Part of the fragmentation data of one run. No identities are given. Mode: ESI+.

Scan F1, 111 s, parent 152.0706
<peaks>
82.0651; 1
83.0492; 1
107.0493; 1
110.0597; 5
124.0219; 1
124.0399; 1
124.0758; 2
134.0601; 1
152.0717; 100
</peaks>

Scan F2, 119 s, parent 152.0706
<peaks>
96.0811; 1
110.0598; 4
124.0217; 1
124.0754; 2
134.0603; 2
152.0717; 100
</peaks>

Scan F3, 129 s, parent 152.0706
<peaks>
83.0492; 1
110.0601; 5
124.0216; 1
124.0757; 3
134.0607; 1
152.0718; 100
</peaks>

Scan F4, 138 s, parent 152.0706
<peaks>
82.0654; 1
83.0496; 1
110.0598; 3
124.0218; 1
124.0755; 2
134.0604; 1
152.0716; 100
</peaks>

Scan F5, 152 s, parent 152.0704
<peaks>
83.0491; 1
96.0807; 1
110.0598; 4
124.0211; 1
124.0757; 2
134.0602; 1
152.0715; 100
</peaks>

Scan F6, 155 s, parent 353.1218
<peaks>
173.0955; 21
194.0810; 21
201.0902; 17
275.1026; 30
289.1178; 32
291.1338; 29
293.1153; 26
307.1293; 51
317.1176; 33
321.1458; 26
325.1888; 25
335.0871; 16
335.1250; 100
335.1634; 48
</peaks>

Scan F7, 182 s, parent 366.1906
<peaks>
289.1171; 36
291.1342; 22
303.0959; 23
303.1327; 32
307.1290; 22
317.1136; 25
321.1088; 21
321.1436; 32
331.1281; 25
335.1246; 55
335.1610; 20
349.1024; 24
349.1410; 100
349.1773; 25
</peaks>

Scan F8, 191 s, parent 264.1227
<peaks>
146.0609; 3
149.0238; 3
203.1191; 3
219.1172; 5
219.1505; 14
220.0966; 4
221.1306; 3
229.1354; 4
233.0936; 4
233.1291; 5
237.1249; 6
247.1105; 21
247.1445; 100
248.0925; 3
</peaks>

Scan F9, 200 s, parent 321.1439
<peaks>
182.0270; 5
231.1566; 13
259.1508; 7
261.1252; 13
271.1085; 7
275.1022; 6
275.1424; 10
277.1555; 9
285.1239; 6
289.1201; 26
289.1562; 8
303.1004; 9
303.1404; 100
303.1719; 12
</peaks>

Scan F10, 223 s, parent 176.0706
<peaks>
130.0288; 30
133.0284; 5
133.0648; 2
148.0395; 66
148.0749; 3
176.0726; 100
</peaks>

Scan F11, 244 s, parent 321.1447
<peaks>
182.0272; 6
260.1296; 4
261.1266; 9
271.1112; 5
275.1050; 6
275.1417; 10
277.1552; 6
289.0854; 5
289.1218; 16
289.1519; 12
303.1012; 10
303.1387; 26
303.1732; 7
321.1491; 100
</peaks>

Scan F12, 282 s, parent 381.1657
<peaks>
105.0694; 35
118.0497; 70
250.1793; 36
276.1245; 47
304.1184; 52
318.1349; 56
322.1297; 51
332.1132; 35
336.1473; 40
346.1329; 44
350.1266; 45
364.1391; 89
364.1780; 57
364.2157; 100
</peaks>

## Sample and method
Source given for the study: environmental samples
Mass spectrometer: Q Exactive
Preparation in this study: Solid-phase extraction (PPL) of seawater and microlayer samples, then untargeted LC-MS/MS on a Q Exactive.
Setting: seaspray mesocosm
Material: total organic matter
Extract: solid-phase extraction (PPL)
Data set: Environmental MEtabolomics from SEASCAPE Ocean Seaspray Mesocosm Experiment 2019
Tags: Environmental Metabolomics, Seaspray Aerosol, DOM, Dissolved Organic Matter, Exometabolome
